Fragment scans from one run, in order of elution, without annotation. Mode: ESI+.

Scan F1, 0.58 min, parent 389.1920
"182.0814","100"
"121.0285","75"
"165.0549","20"
"317.1154","5"

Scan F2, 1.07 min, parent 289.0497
"261.0551","100"
"279.0657","30"
"192.0334","13"
"215.0500","10"
"243.0448","6"
"217.0650","6"
"174.0232","5"
"220.0284","4"

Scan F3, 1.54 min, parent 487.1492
"441.1443","100"
"279.0906","32"
"297.1006","29"
"237.0291","19"
"219.0175","15"
"261.0798","15"
"321.1021","12"
"487.1513","8"
"98.9756","4"
"267.0912","4"
"441.2056","4"
"459.1500","3"

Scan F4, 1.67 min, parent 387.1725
"272.1108","100"
"387.1711","86"
"343.1307","32"
"152.0682","14"
"201.0376","13"
"301.1196","12"
"225.1105","12"
"207.1389","9"
"225.1492","3"
"196.0948","3"

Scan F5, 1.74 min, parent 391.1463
"391.1481","100"
"204.0634","29"
"206.0426","25"
"288.1809","25"
"221.0663","13"
"149.0237","10"
"373.1383","9"
"359.1237","7"
"331.1276","7"
"179.0560","5"
"220.0585","4"
"162.0635","4"
"341.1110","3"
"194.0898","1"
"299.1013","1"
"178.0477","1"
"161.0595","1"
"211.0961","1"

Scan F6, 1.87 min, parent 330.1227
"330.1225","100"
"229.0020","45"
"227.0226","11"
"247.0123","9"
"301.9905","5"
"248.9920","2"
"295.1202","2"
"221.1849","2"
"312.1116","2"

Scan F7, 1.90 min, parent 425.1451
"263.0885","100"
"227.1057","19"
"203.0517","16"
"306.6963","16"
"386.2240","15"
"343.3979","15"
"245.1154","14"
"250.8117","13"

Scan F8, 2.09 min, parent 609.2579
"331.1725","100"
"331.1359","17"
"301.0732","11"

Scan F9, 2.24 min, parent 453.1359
"453.1374","100"
"291.1215","17"
"305.9389","2"
"163.0398","2"
"111.1468","2"

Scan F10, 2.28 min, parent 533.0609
"403.0340","100"
"385.0236","54"
"415.0333","22"
"421.0446","17"
"445.0448","14"
"427.0318","13"
"433.0429","12"
"505.0688","10"
"367.0149","9"
"487.0513","8"
"397.0237","5"

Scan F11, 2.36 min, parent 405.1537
"405.1533","100"
"309.0864","21"
"355.0934","10"
"281.0928","10"
"327.0985","9"
"387.1170","5"
"337.0826","3"
"190.0495","2"
"311.1026","2"
"295.0708","2"
"299.1021","2"
"263.2736","2"
"163.8761","1"
"137.9174","1"

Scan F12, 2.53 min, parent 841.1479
"387.0389","100"
"369.0285","79"
"411.0387","28"
"393.0273","28"
"399.0405","23"
"795.1482","23"
"405.0502","10"
"344.7514","6"

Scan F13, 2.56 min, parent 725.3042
"194.0815","100"
"204.0659","97"
"212.0921","96"
"182.0815","26"
"152.0708","22"
"166.0866","14"
"172.0394","14"
"301.1184","13"
"325.1186","12"
"357.1452","12"
"319.1293","10"
"333.1447","10"
"315.1339","5"
"283.1080","5"
"259.1080","4"
"200.0918","4"
"343.1297","3"

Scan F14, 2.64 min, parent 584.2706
"163.0392","100"
"164.0426","33"
"165.0446","14"
"145.0292","4"
"181.0496","4"
"207.1381","4"
"307.0812","3"
"121.0648","3"

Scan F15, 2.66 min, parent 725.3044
"204.0659","100"
"194.0814","98"
"212.0921","90"
"182.0814","39"
"152.0708","19"
"166.0864","17"
"325.1186","16"
"301.1181","14"
"357.1447","13"
"172.0396","13"
"333.1447","12"
"319.1295","10"
"315.1333","7"
"283.1078","5"
"259.1076","5"
"343.1292","4"
"508.2079","4"
"200.0915","4"
"175.1483","4"
"323.1021","4"
"138.0919","3"

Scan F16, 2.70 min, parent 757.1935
"163.0393","100"
"313.0709","56"
"283.0601","30"
"337.0717","22"
"147.0444","21"
"184.0744","14"
"433.1156","12"
"415.1019","11"
"329.0667","9"
"379.0821","9"
"367.0822","9"
"397.0911","8"
"145.0283","8"
"353.0663","4"
"295.0598","3"
"307.0831","3"
"135.0443","3"

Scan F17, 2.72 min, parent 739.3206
"226.1078","100"
"204.0658","28"
"333.1449","15"
"182.0813","5"
"172.0396","3"
"351.1548","3"
"357.1449","3"

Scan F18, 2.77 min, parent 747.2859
"361.0799","100"
"234.0736","61"
"747.2811","52"
"715.2634","25"
"179.0553","25"
"317.0906","20"
"683.2310","10"
"393.1034","10"
"527.1666","6"
"249.0899","5"
"101.9216","5"

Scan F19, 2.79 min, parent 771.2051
"177.0549","100"
"313.0709","55"
"145.0288","34"
"182.0819","32"
"283.0598","27"
"337.0709","19"
"433.1136","14"
"415.1045","13"
"367.0815","7"
"212.0920","6"
"194.0817","5"
"397.0917","5"
"379.0827","5"
"349.0697","4"
"271.0619","4"
"540.1933","4"
"508.1693","4"
"539.5699","4"
"323.0908","4"
"552.1975","4"
"505.2326","3"
"83.9495","3"

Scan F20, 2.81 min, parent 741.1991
"131.0493","100"
"329.0661","85"
"147.0442","61"
"299.0544","51"
"353.0662","35"
"313.0699","31"
"449.1073","19"
"431.0973","16"
"383.0779","15"
"283.0598","14"
"395.0773","13"
"337.0721","13"
"177.0547","12"
"325.0679","7"
"103.0543","7"
"413.0875","6"
"275.0923","6"
"534.1854","5"
"367.0833","5"
"377.0667","5"
"149.0596","5"
"433.1131","5"
"397.0928","4"
"311.0560","4"
"369.1084","4"
"339.0850","4"
"349.0714","4"
"415.1061","3"

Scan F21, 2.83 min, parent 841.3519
"373.1402","100"
"313.1185","24"
"341.1141","23"
"359.1234","9"

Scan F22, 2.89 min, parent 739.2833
"399.1192","100"
"369.1086","77"
"400.1270","74"
"368.1008","61"
"534.1870","26"
"566.2140","19"
"582.2087","15"
"295.1063","15"
"341.1142","14"
"367.0919","12"
"401.1345","11"
"475.1350","9"
"182.0816","8"
"387.1191","8"
"166.0866","7"
"339.0982","7"
"281.0916","7"
"353.1148","5"
"279.0768","5"
"323.1025","5"
"533.1792","4"

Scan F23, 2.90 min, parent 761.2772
"578.1755","100"
"482.1689","61"
"391.0895","52"
"422.1081","51"
"573.2092","50"
"423.1168","46"
"390.0826","46"
"541.1816","41"
"729.2778","41"
"421.1003","23"
"347.0996","23"
"329.0911","21"
"346.0934","21"
"332.0770","20"
"363.0959","20"
"558.1852","19"
"179.0552","19"
"248.0897","19"
"331.0681","18"
"572.2009","17"
"313.0710","17"
"497.1935","15"
"317.0901","15"
"378.1181","12"
"407.0874","12"
"283.0613","11"
"514.1932","6"
"121.1008","5"
"337.0693","5"
"697.2525","5"
"331.1046","5"
"93.0700","4"
"349.0796","4"
"166.0870","4"
"484.1808","4"
"375.0614","4"

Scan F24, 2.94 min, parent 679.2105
"313.0710","100"
"337.1192","71"
"283.0606","67"
"337.0716","54"
"166.0867","45"
"490.1973","36"
"325.1183","31"
"204.0668","24"
"367.0822","24"
"315.1345","23"
"522.2242","22"
"373.1399","20"
"464.2180","12"
"299.1384","11"
"415.1042","11"
"397.0937","10"
"323.0931","10"
"138.0919","10"
"433.1136","9"
"369.1445","9"
"313.1054","8"
"379.0824","8"
"297.1228","7"
"339.1350","7"
"397.1681","7"
"647.2639","7"
"229.1068","7"
"341.1163","6"
"285.1227","6"
"309.0795","6"
"105.0710","6"
"190.0510","6"
"93.0504","5"
"150.0924","5"
"309.1231","5"
"177.8826","5"

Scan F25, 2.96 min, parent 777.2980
"391.0911","100"
"777.3028","79"
"588.1960","61"
"423.1174","39"
"347.1012","25"
"512.1808","24"
"556.1691","20"
"329.0883","18"
"159.0424","11"
"332.0772","10"
"620.2220","10"
"369.1060","10"
"314.0628","9"
"589.2018","8"
"745.2706","8"
"574.1841","4"
"422.1066","4"
"298.0674","3"
"497.1600","3"

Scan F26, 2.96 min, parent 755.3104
"566.2141","100"
"369.1088","58"
"521.2120","40"
"315.0971","31"
"553.2382","29"
"401.1349","29"
"598.2401","23"
"534.1893","22"
"368.0951","21"
"347.1250","15"
"520.2076","14"
"367.1290","13"
"400.1284","11"
"341.1136","10"
"220.0975","5"
"325.1179","5"
"552.2315","5"
"506.1935","4"
"538.2180","4"
"489.1857","4"
"387.1210","4"
"173.0966","4"
"381.1071","4"
"138.0920","3"
"340.1363","3"
"242.1031","3"
"699.7247","3"
"355.1277","3"
"234.1170","3"
"322.3547","3"

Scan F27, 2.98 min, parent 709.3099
"520.2083","100"
"367.1294","39"
"552.2344","30"
"339.1345","27"
"355.1293","18"
"488.1822","14"
"335.1027","9"
"627.2455","7"
"492.2147","7"
"166.0863","6"
"354.1208","6"
"138.0914","5"
"325.1183","5"
"204.0660","4"
"327.1340","4"
"474.1645","4"
"285.1233","3"

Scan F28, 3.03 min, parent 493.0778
"493.0774","100"
"255.0163","32"
"417.0692","31"
"272.9824","18"
"196.9742","13"
"179.0083","13"
"243.0843","10"
"261.0949","9"
"160.9976","5"
"341.0611","5"
"139.0155","2"
"120.9663","2"
"85.0285","1"

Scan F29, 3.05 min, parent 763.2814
"302.1003","100"
"288.0839","73"
"763.2827","56"
"459.1716","53"
"425.0965","52"
"607.2169","49"
"592.1912","48"
"498.1635","42"
"329.0867","37"
"719.2889","35"
"314.0637","34"
"548.2028","33"
"409.1009","32"
"365.1117","26"
"530.1909","25"
"327.0953","25"
"701.2817","22"
"303.1082","22"
"283.0469","21"
"441.1290","21"
"544.2047","18"
"393.0725","18"
"563.2265","15"
"596.1839","9"
"606.2026","8"
"179.0561","8"
"342.0965","8"
"516.1771","8"
"562.2183","7"
"745.2679","6"
"299.1008","6"
"338.1013","6"
"588.1918","6"
"298.0670","6"
"256.0557","5"
"232.0965","5"

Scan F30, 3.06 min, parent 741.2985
"584.2242","100"
"566.2139","49"
"417.1300","36"
"540.2346","25"
"280.1169","24"
"385.1024","22"
"305.1135","21"
"306.0967","18"
"248.0923","16"
"287.1026","15"
"522.2253","7"
"166.0871","6"
"387.1559","6"
"359.1251","6"
"275.0790","6"
"502.1609","6"
"284.0931","5"
"220.0964","5"
"293.0902","5"
"567.1982","5"
"490.1933","5"
"316.0810","5"
"508.2090","5"
"147.0440","5"
"552.1969","4"
"138.0909","4"
"369.1439","4"
"136.0764","4"
"120.0811","4"
"148.0757","4"
"161.0064","3"

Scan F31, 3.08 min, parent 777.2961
"530.1904","100"
"556.1698","37"
"745.2708","30"
"588.1966","28"
"562.2170","23"
"713.2470","20"
"512.1805","15"
"515.1696","11"
"620.2216","8"
"338.0647","7"
"777.2944","7"
"298.0681","6"
"497.1553","5"
"285.1216","4"
"528.1758","3"

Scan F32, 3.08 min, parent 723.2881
"566.2141","100"
"534.1877","81"
"552.1952","20"
"506.1957","15"
"339.0978","13"
"641.2280","11"
"303.1337","10"
"248.0922","6"
"259.1093","6"
"285.1224","5"
"276.0877","5"
"311.1014","5"
"136.0755","5"
"623.2125","4"
"315.1346","4"
"502.1586","4"
"566.1264","3"
"723.2827","3"
"91.9145","3"
"371.1232","3"
"687.9390","3"

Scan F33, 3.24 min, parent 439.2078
"271.1075","100"
"287.1034","58"
"299.1024","43"
"318.1208","36"
"335.1238","36"
"245.0915","32"
"229.0972","28"
"317.1142","27"
"281.0922","25"
"300.1108","24"
"257.0928","21"
"256.0840","20"
"304.0787","18"
"305.1131","18"
"243.1133","18"
"163.0625","17"
"272.1159","16"
"258.0759","14"
"289.1178","14"
"276.0866","14"
"135.0678","12"
"230.1055","12"
"244.1209","11"
"316.1058","11"
"258.1004","11"
"292.0815","11"
"298.0948","10"
"286.0712","9"
"259.1084","8"
"290.1028","8"
"186.0914","7"
"287.0775","6"
"245.0695","5"
"336.1313","5"
"321.1076","4"
"288.1103","4"

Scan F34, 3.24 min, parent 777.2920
"425.0958","100"
"777.2894","63"
"606.2072","62"
"329.0872","42"
"596.1844","28"
"621.2294","25"
"459.1745","24"
"302.0998","24"
"341.1117","22"
"314.0634","21"
"440.1219","16"
"441.1261","15"
"574.1827","10"
"393.0705","8"
"620.2213","8"
"283.0434","7"
"439.1123","7"
"288.0849","6"
"298.0677","6"
"355.7419","5"
"589.2146","5"
"556.9222","5"
"303.1068","4"
"89.0992","4"

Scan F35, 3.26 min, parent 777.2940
"425.0961","100"
"606.2051","73"
"777.2887","56"
"329.0869","54"
"621.2353","32"
"314.0645","32"
"302.1001","31"
"341.1107","26"
"459.1733","25"
"596.1851","23"
"620.2223","17"
"440.1195","17"
"574.1812","17"
"298.0685","11"
"441.1264","11"
"393.0694","11"
"288.0852","11"
"283.0437","9"
"691.2392","6"
"330.0975","6"
"189.1005","5"
"366.1671","5"
"538.7763","5"
"196.9204","4"
"113.0145","4"

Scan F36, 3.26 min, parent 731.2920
"234.0741","100"
"391.1488","16"
"207.0652","14"
"175.0391","7"
"179.0552","5"
"364.1381","4"

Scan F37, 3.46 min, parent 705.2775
"548.2034","100"
"516.1781","55"
"150.0913","15"
"486.1677","12"
"531.1768","9"
"488.1800","7"
"517.1783","4"
"427.1608","3"

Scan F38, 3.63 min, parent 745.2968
"745.3008","100"
"597.3059","45"
"701.3132","41"
"641.2931","35"
"574.1795","22"
"542.2507","13"
"329.0887","5"
"275.1267","5"
"215.1079","5"
"685.3551","5"
"521.2426","4"
"391.1745","4"
"560.1922","4"
"447.5262","4"
"108.0376","4"
"297.7092","4"
"132.9524","4"
"98.8928","3"

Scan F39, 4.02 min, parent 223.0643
"223.0640","100"
"207.0318","13"
"209.0116","10"
"91.0575","8"
"156.0205","1"
"105.0332","1"

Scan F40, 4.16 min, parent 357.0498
"91.0575","100"
"342.9986","24"
"220.9351","14"
"90.9767","12"
"324.9867","10"
"206.0446","10"
"299.1213","7"
"278.8628","7"

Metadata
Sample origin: Cucumis melo (melon)
Acquired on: Q Exactive
Study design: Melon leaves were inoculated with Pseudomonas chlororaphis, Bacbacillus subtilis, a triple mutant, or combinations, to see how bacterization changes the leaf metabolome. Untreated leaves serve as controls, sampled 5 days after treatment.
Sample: material: leaves; time: 5 days; treatment: co-inoculation Pseudomonas chlororaphis 1606 + Bacillus subtilis triple mutant
Study: bacterized leaves
